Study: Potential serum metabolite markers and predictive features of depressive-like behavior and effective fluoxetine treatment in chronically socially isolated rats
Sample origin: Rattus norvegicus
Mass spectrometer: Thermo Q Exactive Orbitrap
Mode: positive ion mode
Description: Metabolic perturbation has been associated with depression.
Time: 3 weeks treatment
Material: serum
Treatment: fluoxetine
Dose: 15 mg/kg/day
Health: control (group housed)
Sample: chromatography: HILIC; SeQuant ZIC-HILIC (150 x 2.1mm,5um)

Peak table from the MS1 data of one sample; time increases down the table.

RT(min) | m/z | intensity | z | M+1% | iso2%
16.41 | 126.0910 | 5.0e4 | - | - | -
16.41 | 318.1283 | 4.1e4 | - | - | -
16.41 | 187.1255 | 4.0e4 | - | - | -
16.41 | 373.2436 | 3.8e4 | - | - | -
16.41 | 253.1285 | 3.5e4 | - | - | -
16.41 | 250.1769 | 2.4e4 | - | - | -
16.46 | 130.1588 | 5.4e5 | - | - | -
16.46 | 130.1223 | 2.6e5 | - | - | -
16.46 | 158.1171 | 1.6e5 | - | - | -
16.46 | 219.0821 | 1.3e5 | - | - | -
16.46 | 69.0447 | 1.2e5 | - | - | -
16.46 | 223.1435 | 6.0e4 | - | - | -
16.46 | 238.0885 | 5.7e4 | - | - | -
16.46 | 91.0945 | 3.9e4 | - | - | -
16.46 | 168.0155 | 2.7e4 | - | - | -
16.46 | 92.0367 | 2.6e4 | - | - | -
16.46 | 166.1223 | 2.5e4 | - | - | -
16.46 | 298.1862 | 2.2e4 | - | - | -
16.46 | 114.1275 | 2.1e4 | - | - | -
16.46 | 206.0724 | 2.0e4 | - | - | -
16.52 | 184.1234 | 1.3e6 | - | - | -
16.52 | 84.0572 | 6.6e5 | - | - | -
16.52 | 359.2375 | 6.5e5 | - | - | -
16.52 | 184.1294 | 4.0e5 | - | - | -
16.52 | 70.0651 | 3.9e5 | - | - | -
16.52 | 207.1085 | 3.5e5 | - | - | -
16.52 | 138.1050 | 3.5e5 | - | - | -
16.52 | 167.1034 | 2.9e5 | - | - | -
16.52 | 371.2111 | 2.9e5 | - | - | -
16.52 | 60.0445 | 2.8e5 | - | - | -
16.52 | 122.0841 | 2.5e5 | - | - | -
16.52 | 114.1023 | 2.2e5 | - | - | -
16.52 | 179.0895 | 1.1e5 | - | - | -
16.52 | 381.2192 | 1.0e5 | - | - | -
16.52 | 131.1288 | 9.9e4 | - | - | -
16.52 | 275.0426 | 7.5e4 | - | - | -
16.52 | 857.1242 | 6.4e4 | - | - | -
16.52 | 180.0736 | 4.8e4 | - | - | -
16.52 | 189.0461 | 4.8e4 | - | - | -
16.52 | 154.0495 | 3.5e4 | - | - | -
16.52 | 196.1256 | 3.2e4 | - | - | -
16.52 | 168.0651 | 2.3e4 | - | - | -
16.57 | 175.1108 | 5.6e5 | - | - | -
16.57 | 252.1334 | 1.6e5 | - | - | -
16.57 | 83.0683 | 8.0e4 | - | - | -
16.57 | 83.0506 | 5.6e4 | - | - | -
16.57 | 242.1021 | 3.3e4 | - | - | -
16.57 | 129.1042 | 2.1e4 | - | - | -
16.62 | 126.1023 | 8.0e5 | - | - | -
16.62 | 153.0655 | 7.0e5 | - | - | -
16.62 | 204.1336 | 5.1e5 | - | - | -
16.62 | 114.0659 | 5.0e5 | - | - | -
16.62 | 171.0896 | 3.4e5 | - | - | -
16.62 | 82.0479 | 2.6e5 | - | - | -
16.62 | 109.0758 | 2.6e5 | - | - | -
16.62 | 274.1865 | 1.4e5 | - | - | -
16.62 | 226.1156 | 9.8e4 | - | - | -
16.62 | 238.1113 | 7.4e4 | - | - | -
16.62 | 246.1802 | 5.4e4 | - | - | -
16.62 | 146.1171 | 3.8e4 | - | - | -
16.62 | 112.0390 | 3.2e4 | - | - | -
16.62 | 173.1283 | 3.0e4 | - | - | -
16.62 | 213.1592 | 2.9e4 | - | - | -
16.62 | 128.0618 | 2.7e4 | - | - | -
16.62 | 174.1120 | 2.4e4 | - | - | -
16.62 | 154.0858 | 2.3e4 | - | - | -
16.68 | 88.0755 | 9.5e5 | - | - | -
16.68 | 74.0599 | 4.5e5 | - | - | -
16.68 | 125.0706 | 2.1e5 | - | - | -
16.68 | 240.1054 | 7.9e4 | - | - | -
16.68 | 214.6463 | 5.9e4 | - | - | -
16.68 | 83.0711 | 4.7e4 | - | - | -
16.68 | 133.0632 | 2.1e4 | - | - | -
16.68 | 128.1430 | 2.0e4 | - | - | -
16.74 | 60.0558 | 3.4e5 | - | - | -
16.79 | 61.0398 | 9.8e5 | - | - | -
16.79 | 221.1490 | 7.9e5 | - | - | -
16.79 | 209.1279 | 3.0e5 | - | - | -
16.79 | 337.1706 | 1.1e5 | - | - | -
16.85 | 132.1016 | 1.2e6 | - | - | -
16.85 | 179.1279 | 1.1e6 | 2 | 16 | -
16.85 | 123.0550 | 6.3e5 | - | - | -
16.85 | 83.0577 | 5.5e5 | - | - | -
16.85 | 114.0659 | 5.2e5 | - | - | -
16.85 | 357.2484 | 4.8e5 | 1 | 14 | -
16.85 | 242.6411 | 4.3e5 | 2 | 22 | -
16.85 | 227.1131 | 3.9e5 | - | - | -
16.85 | 60.0446 | 3.2e5 | - | - | -
16.85 | 102.0548 | 2.8e5 | - | - | -
16.85 | 67.0417 | 2.0e5 | - | - | -
16.85 | 256.2991 | 1.5e5 | 1 | 14 | -
16.85 | 160.0965 | 1.4e5 | - | - | -
16.85 | 188.1389 | 1.2e5 | - | - | -
16.85 | 524.3697 | 1.2e5 | 1 | 48 | -
16.85 | 496.3377 | 1.0e5 | - | - | -
16.85 | 279.1540 | 8.5e4 | - | - | -
16.85 | 141.1018 | 4.8e4 | - | - | -
16.85 | 212.0947 | 4.6e4 | - | - | -
16.85 | 122.0710 | 4.5e4 | - | - | -
16.85 | 99.0551 | 3.9e4 | - | - | -
16.85 | 188.1276 | 3.1e4 | - | - | -
16.85 | 133.0315 | 3.0e4 | - | - | -
16.85 | 77.0911 | 2.9e4 | - | - | -
16.85 | 121.0644 | 2.3e4 | - | - | -
16.90 | 191.0761 | 1.4e6 | 1 | 7 | -
16.90 | 293.2173 | 1.2e6 | 1 | 14 | -
16.90 | 169.0943 | 8.3e5 | - | - | -
16.90 | 112.0754 | 7.8e5 | - | - | -
16.90 | 154.1231 | 7.8e5 | - | - | -
16.90 | 90.0943 | 6.4e5 | - | - | -
16.90 | 125.0150 | 5.3e5 | - | - | -
16.90 | 241.0990 | 4.3e5 | - | - | -
16.90 | 131.0830 | 3.6e5 | - | - | -
16.90 | 136.0996 | 3.6e5 | - | - | -
16.90 | 102.0911 | 3.6e5 | - | - | -
16.90 | 347.1364 | 3.5e5 | - | - | -
16.90 | 101.1071 | 3.2e5 | - | - | -
16.90 | 359.1628 | 2.5e5 | - | - | -
16.90 | 112.0503 | 2.3e5 | - | - | -
16.90 | 247.0367 | 2.3e5 | - | - | -
16.90 | 399.1431 | 2.1e5 | 1 | 17 | -
16.90 | 111.0913 | 1.9e5 | - | - | -
16.90 | 127.0120 | 1.6e5 | - | - | -
16.90 | 168.0385 | 1.5e5 | - | - | -
16.90 | 142.0859 | 1.3e5 | - | - | -
16.90 | 113.0595 | 1.1e5 | - | - | -
16.90 | 240.1054 | 9.9e4 | - | - | -
16.90 | 74.0232 | 9.8e4 | - | - | -
16.90 | 242.0578 | 8.1e4 | - | - | -
16.90 | 215.0870 | 7.8e4 | - | - | -
16.90 | 163.0304 | 7.2e4 | - | - | -
16.90 | 106.0649 | 6.8e4 | - | - | -
16.90 | 331.1640 | 6.6e4 | - | - | -
16.90 | 231.0644 | 6.5e4 | - | - | -
16.90 | 126.0660 | 6.3e4 | - | - | -
16.90 | 178.0705 | 6.2e4 | - | - | -
16.90 | 199.0902 | 6.0e4 | - | - | -
16.90 | 171.1124 | 5.7e4 | - | - | -
16.90 | 136.0754 | 5.4e4 | - | - | -
16.90 | 152.0257 | 4.9e4 | - | - | -
16.90 | 82.0649 | 4.3e4 | - | - | -
16.90 | 349.1363 | 4.0e4 | - | - | -
16.90 | 810.5976 | 3.6e4 | - | - | -
16.90 | 301.1359 | 3.0e4 | - | - | -
16.90 | 236.1636 | 2.9e4 | - | - | -
16.96 | 128.0703 | 5.2e5 | - | - | -
16.96 | 315.1991 | 2.3e5 | - | - | -
16.96 | 369.2482 | 1.7e5 | - | - | -
16.96 | 137.1010 | 1.2e5 | - | - | -
16.96 | 147.1316 | 1.2e5 | - | - | -
16.96 | 369.1182 | 1.1e5 | - | - | -
16.96 | 527.2497 | 1.0e5 | - | - | -
16.96 | 272.1707 | 9.9e4 | - | - | -
16.96 | 155.1176 | 8.7e4 | - | - | -
16.96 | 315.1867 | 7.7e4 | - | - | -
16.96 | 337.1808 | 7.4e4 | - | - | -
16.96 | 351.2113 | 6.6e4 | - | - | -
16.96 | 83.0395 | 5.8e4 | - | - | -
16.96 | 130.0691 | 4.9e4 | - | - | -
16.96 | 140.1069 | 4.8e4 | - | - | -
16.96 | 230.2109 | 4.2e4 | - | - | -
16.96 | 130.0609 | 3.7e4 | - | - | -
16.96 | 117.0656 | 3.4e4 | - | - | -
16.96 | 786.5957 | 3.3e4 | - | - | -
16.96 | 544.3368 | 2.9e4 | - | - | -
16.96 | 216.1226 | 2.9e4 | - | - | -
16.96 | 235.0892 | 2.7e4 | - | - | -
16.96 | 105.0738 | 2.4e4 | - | - | -
16.96 | 269.0187 | 2.4e4 | - | - | -
17.01 | 116.0704 | 1.3e6 | - | - | -
17.01 | 61.0398 | 8.8e5 | - | - | -
17.01 | 130.1587 | 5.3e5 | - | - | -
17.01 | 309.1645 | 4.1e5 | 1 | 12 | -
17.01 | 130.0806 | 2.0e5 | - | - | -
17.01 | 331.1466 | 8.4e4 | - | - | -
17.01 | 352.3198 | 3.8e4 | - | - | -
17.01 | 291.1542 | 2.8e4 | - | - | -
17.06 | 247.1775 | 5.1e4 | - | - | -
17.12 | 241.1287 | 6.0e5 | - | - | -
17.12 | 205.1542 | 2.9e5 | - | - | -
17.12 | 123.5940 | 2.6e5 | - | - | -
17.12 | 121.0682 | 4.8e4 | - | - | -
17.12 | 117.1020 | 4.1e4 | - | - | -
17.18 | 90.0547 | 8.9e5 | - | - | -
17.18 | 128.0703 | 6.5e5 | - | - | -
17.18 | 204.1337 | 2.2e5 | - | - | -
17.18 | 279.2018 | 8.3e4 | - | - | -
17.18 | 260.1960 | 7.6e4 | - | - | -
17.18 | 187.1437 | 6.0e4 | - | - | -
17.18 | 81.0469 | 3.3e4 | - | - | -
17.18 | 133.0632 | 2.9e4 | - | - | -
17.18 | 86.0233 | 2.3e4 | - | - | -
17.18 | 275.2068 | 2.2e4 | - | - | -
17.18 | 112.1118 | 2.1e4 | - | - | -
17.23 | 265.1862 | 1.2e6 | 1 | 12 | -
17.23 | 134.0939 | 4.7e5 | - | - | -
17.23 | 97.0758 | 1.5e5 | - | - | -
17.23 | 341.0871 | 8.4e4 | - | - | -
17.23 | 451.1943 | 6.9e4 | - | - | -
17.23 | 68.0495 | 5.1e4 | - | - | -
17.23 | 258.0754 | 4.2e4 | - | - | -
17.23 | 223.1060 | 2.7e4 | - | - | -
17.23 | 167.0892 | 2.3e4 | - | - | -
17.29 | 164.0735 | 1.3e6 | 1 | 6 | -
17.29 | 102.0547 | 6.6e5 | - | - | -
17.29 | 190.1565 | 4.6e5 | - | - | -
17.29 | 155.0787 | 4.1e5 | - | - | -
17.29 | 144.1380 | 3.5e5 | - | - | -
17.29 | 133.1023 | 3.4e5 | - | - | -
17.29 | 116.0748 | 2.0e5 | - | - | -
17.29 | 233.0213 | 1.7e5 | - | - | -
17.29 | 116.0660 | 1.5e5 | - | - | -
17.29 | 319.1053 | 1.5e5 | - | - | -
17.29 | 133.0897 | 1.4e5 | - | - | -
17.29 | 117.0674 | 1.2e5 | - | - | -
17.29 | 287.1680 | 8.6e4 | - | - | -
17.29 | 101.0707 | 6.0e4 | - | - | -
17.29 | 123.0913 | 4.3e4 | - | - | -
17.29 | 128.1430 | 4.3e4 | - | - | -
17.29 | 473.1763 | 3.9e4 | - | - | -
17.29 | 116.0773 | 3.8e4 | - | - | -
17.29 | 201.0713 | 3.5e4 | - | - | -
17.29 | 153.1018 | 2.3e4 | - | - | -
17.29 | 87.0997 | 1.9e4 | - | - | -
17.29 | 96.0573 | 1.9e4 | - | - | -
17.34 | 177.0606 | 6.0e5 | - | - | -
17.34 | 83.0578 | 4.5e5 | - | - | -
17.34 | 189.1663 | 4.0e5 | - | - | -
17.34 | 76.0392 | 2.3e5 | - | - | -
17.34 | 189.1710 | 1.5e5 | - | - | -
17.34 | 331.1318 | 1.1e5 | - | - | -
17.34 | 309.1501 | 7.3e4 | - | - | -
17.34 | 83.0688 | 7.0e4 | - | - | -
17.34 | 60.0809 | 6.5e4 | - | - | -
17.34 | 113.0707 | 6.0e4 | - | - | -
17.34 | 238.1086 | 5.2e4 | - | - | -
17.34 | 157.0969 | 5.0e4 | - | - | -
17.34 | 246.1329 | 3.5e4 | - | - | -
17.34 | 287.1551 | 3.5e4 | - | - | -
17.34 | 144.0805 | 3.3e4 | - | - | -
17.34 | 154.0495 | 3.2e4 | - | - | -
17.34 | 116.0795 | 2.8e4 | - | - | -
17.34 | 156.1016 | 2.7e4 | - | - | -
17.34 | 156.0717 | 2.5e4 | - | - | -
17.34 | 139.1226 | 2.3e4 | - | - | -
17.34 | 376.3196 | 2.1e4 | - | - | -
17.34 | 165.1016 | 1.9e4 | - | - | -
17.40 | 90.0548 | 1.0e6 | - | - | -
17.40 | 244.1285 | 2.2e5 | - | - | -
17.40 | 81.0421 | 4.0e4 | - | - | -
17.40 | 135.0874 | 2.6e4 | - | - | -
17.40 | 75.0633 | 2.4e4 | - | - | -
17.40 | 125.0757 | 2.0e4 | - | - | -
17.40 | 158.0809 | 1.9e4 | - | - | -
17.45 | 104.1068 | 1.3e6 | - | - | -
17.45 | 255.0031 | 2.8e4 | - | - | -
17.51 | 129.1020 | 8.5e5 | 1 | 7 | -
17.51 | 130.1588 | 5.6e5 | - | - | -
17.51 | 114.0660 | 5.1e5 | - | - | -
17.51 | 141.1132 | 3.4e5 | - | - | -
17.51 | 76.0392 | 2.4e5 | - | - | -
17.51 | 150.0580 | 1.0e5 | - | - | -
17.51 | 145.0969 | 8.7e4 | - | - | -
17.51 | 213.0978 | 8.1e4 | - | - | -
17.51 | 112.0993 | 5.5e4 | - | - | -
17.51 | 180.0863 | 4.1e4 | - | - | -
17.51 | 256.1748 | 2.8e4 | - | - | -
17.51 | 187.1074 | 2.2e4 | - | - | -
17.51 | 151.0843 | 2.0e4 | - | - | -
17.51 | 354.9309 | 1.9e4 | - | - | -
17.56 | 195.1601 | 9.6e4 | - | - | -
17.56 | 164.0915 | 3.2e4 | - | - | -
17.56 | 176.1132 | 2.9e4 | - | - | -
17.56 | 168.0765 | 2.3e4 | - | - | -
17.56 | 106.0860 | 2.0e4 | - | - | -
17.56 | 137.1070 | 1.9e4 | - | - | -
17.62 | 260.1711 | 4.0e4 | - | - | -
17.73 | 163.1074 | 4.6e5 | - | - | -
17.73 | 120.0653 | 2.0e5 | - | - | -
17.73 | 114.0548 | 1.1e5 | - | - | -
17.78 | 118.0860 | 1.5e6 | - | - | -
17.78 | 170.1648 | 3.2e5 | - | - | -
17.78 | 83.0809 | 3.9e4 | - | - | -
17.84 | 104.1068 | 1.1e6 | - | - | -
17.84 | 114.0660 | 5.1e5 | - | - | -
17.84 | 224.0648 | 2.3e4 | - | - | -
17.84 | 164.0665 | 2.2e4 | - | - | -
17.89 | 295.1492 | 3.0e5 | 1 | 12 | -
17.89 | 246.1555 | 8.1e4 | - | - | -
17.89 | 238.0888 | 5.3e4 | - | - | -
17.89 | 83.0744 | 2.3e4 | - | - | -
17.95 | 151.6253 | 3.7e5 | 2 | 13 | -
17.95 | 189.1342 | 1.9e5 | - | - | -
17.95 | 254.1161 | 6.6e4 | - | - | -
17.95 | 317.1310 | 4.7e4 | - | - | -
17.95 | 81.0426 | 4.1e4 | - | - | -
17.95 | 165.1118 | 2.0e4 | - | - | -
18.01 | 88.0755 | 1.1e6 | - | - | -
18.01 | 132.1017 | 1.1e6 | - | - | -
18.01 | 90.0912 | 6.8e5 | - | - | -
18.01 | 74.0599 | 5.9e5 | - | - | -
18.01 | 141.1132 | 3.2e5 | - | - | -
18.01 | 90.9765 | 2.5e5 | - | - | -
18.01 | 140.0704 | 2.6e4 | - | - | -
18.01 | 294.9381 | 2.3e4 | - | - | -
18.01 | 75.0570 | 2.2e4 | - | - | -
18.01 | 71.0127 | 2.0e4 | - | - | -
18.01 | 96.0572 | 2.0e4 | - | - | -
18.01 | 98.0962 | 1.9e4 | - | - | -
18.06 | 123.0551 | 6.5e5 | - | - | -
18.06 | 128.0703 | 5.0e5 | - | - | -
18.06 | 60.0558 | 3.5e5 | - | - | -
18.06 | 72.0807 | 2.8e5 | - | - | -
18.06 | 189.0729 | 7.5e4 | - | - | -
18.06 | 173.1282 | 2.7e4 | - | - | -
18.06 | 168.0651 | 2.6e4 | - | - | -
18.06 | 141.0656 | 2.5e4 | - | - | -
18.06 | 362.9251 | 2.4e4 | - | - | -
18.06 | 92.1101 | 2.3e4 | - | - | -
18.06 | 163.1154 | 2.2e4 | - | - | -
18.06 | 77.0911 | 2.2e4 | - | - | -
18.06 | 178.0859 | 2.1e4 | - | - | -
18.06 | 172.0964 | 2.1e4 | - | - | -
18.06 | 136.0479 | 2.0e4 | - | - | -
18.06 | 174.1122 | 1.9e4 | - | - | -
18.06 | 127.1227 | 1.9e4 | - | - | -
18.06 | 406.3278 | 1.9e4 | - | - | -
18.11 | 232.1398 | 8.5e5 | - | - | -
18.11 | 331.1465 | 7.0e5 | 1 | 14 | -
18.11 | 291.1542 | 5.1e5 | 1 | 10 | -
18.11 | 317.1789 | 1.7e5 | - | - | -
18.11 | 353.1283 | 1.4e5 | - | - | -
18.11 | 273.1436 | 9.4e4 | - | - | -
18.11 | 761.9332 | 4.7e4 | 2 | 110 | -
18.11 | 154.0859 | 2.8e4 | - | - | -
18.11 | 272.1706 | 2.8e4 | - | - | -
18.11 | 202.1222 | 2.3e4 | - | - | -
18.11 | 363.0835 | 2.1e4 | - | - | -
18.22 | 139.0975 | 9.2e5 | 1 | 5 | -
18.22 | 122.0711 | 7.6e4 | - | - | -
18.28 | 83.0684 | 7.5e4 | - | - | -
18.33 | 104.1068 | 1.4e6 | - | - | -
18.39 | 276.1659 | 1.6e5 | - | - | -
18.39 | 325.1596 | 4.7e4 | - | - | -
18.39 | 83.0807 | 4.1e4 | - | - | -
18.39 | 127.0863 | 2.5e4 | - | - | -
18.44 | 118.0860 | 1.3e6 | - | - | -
18.44 | 206.1515 | 4.2e5 | - | - | -
18.44 | 248.1598 | 9.8e4 | - | - | -
18.50 | 161.1281 | 6.4e4 | - | - | -
18.61 | 206.6533 | 9.3e4 | - | - | -
18.61 | 246.1554 | 7.6e4 | - | - | -
18.61 | 262.1503 | 5.4e4 | - | - | -
18.67 | 156.1491 | 4.0e5 | - | - | -
18.67 | 60.0558 | 3.4e5 | - | - | -
18.67 | 172.1440 | 5.3e4 | - | - | -
18.67 | 148.0965 | 3.1e4 | - | - | -
18.67 | 164.9202 | 3.0e4 | - | - | -
18.72 | 141.1131 | 3.2e5 | - | - | -
18.72 | 130.1335 | 1.9e5 | - | - | -
18.72 | 135.0025 | 1.3e5 | - | - | -
18.72 | 226.9508 | 1.1e5 | - | - | -
18.72 | 100.1118 | 9.6e4 | - | - | -
18.72 | 113.1070 | 4.9e4 | - | - | -
18.72 | 239.0967 | 4.4e4 | - | - | -
18.72 | 270.9768 | 3.1e4 | - | - | -
18.72 | 113.0595 | 2.0e4 | - | - | -
18.78 | 104.1067 | 1.3e6 | - | - | -
18.78 | 144.9819 | 9.8e5 | - | - | -
18.78 | 123.0550 | 6.7e5 | - | - | -
18.78 | 125.1071 | 1.3e5 | - | - | -
18.78 | 199.1800 | 6.1e4 | - | - | -
18.78 | 142.1224 | 5.3e4 | - | - | -
18.78 | 107.9666 | 5.1e4 | - | - | -
18.78 | 238.1149 | 3.0e4 | - | - | -
18.78 | 151.0862 | 2.8e4 | - | - | -
18.78 | 137.0707 | 2.6e4 | - | - | -
18.78 | 150.0547 | 2.6e4 | - | - | -
18.78 | 172.0576 | 2.1e4 | - | - | -
18.78 | 204.1226 | 1.9e4 | - | - | -
18.83 | 126.1023 | 5.1e5 | - | - | -
18.83 | 72.0807 | 4.1e5 | 1 | 5 | -
18.83 | 109.0758 | 1.4e5 | - | - | -
18.83 | 167.0449 | 4.5e4 | - | - | -
18.83 | 103.0864 | 3.2e4 | - | - | -
18.83 | 234.1595 | 3.1e4 | - | - | -
18.83 | 202.1910 | 2.5e4 | - | - | -
18.83 | 169.0968 | 1.9e4 | - | - | -
18.89 | 117.1384 | 5.9e5 | 1 | 6 | -
18.89 | 234.1441 | 2.8e4 | - | - | -
18.89 | 164.9297 | 2.2e4 | - | - | -
19.00 | 83.0408 | 2.1e4 | - | - | -
19.05 | 83.0576 | 4.0e5 | - | - | -
19.05 | 252.1254 | 6.9e4 | - | - | -
19.05 | 132.0029 | 5.6e4 | - | - | -
19.05 | 242.1021 | 3.8e4 | - | - | -
19.05 | 143.1539 | 3.8e4 | - | - | -
19.05 | 143.0812 | 3.2e4 | - | - | -
19.05 | 123.0912 | 3.1e4 | - | - | -
19.05 | 168.0764 | 2.2e4 | - | - | -
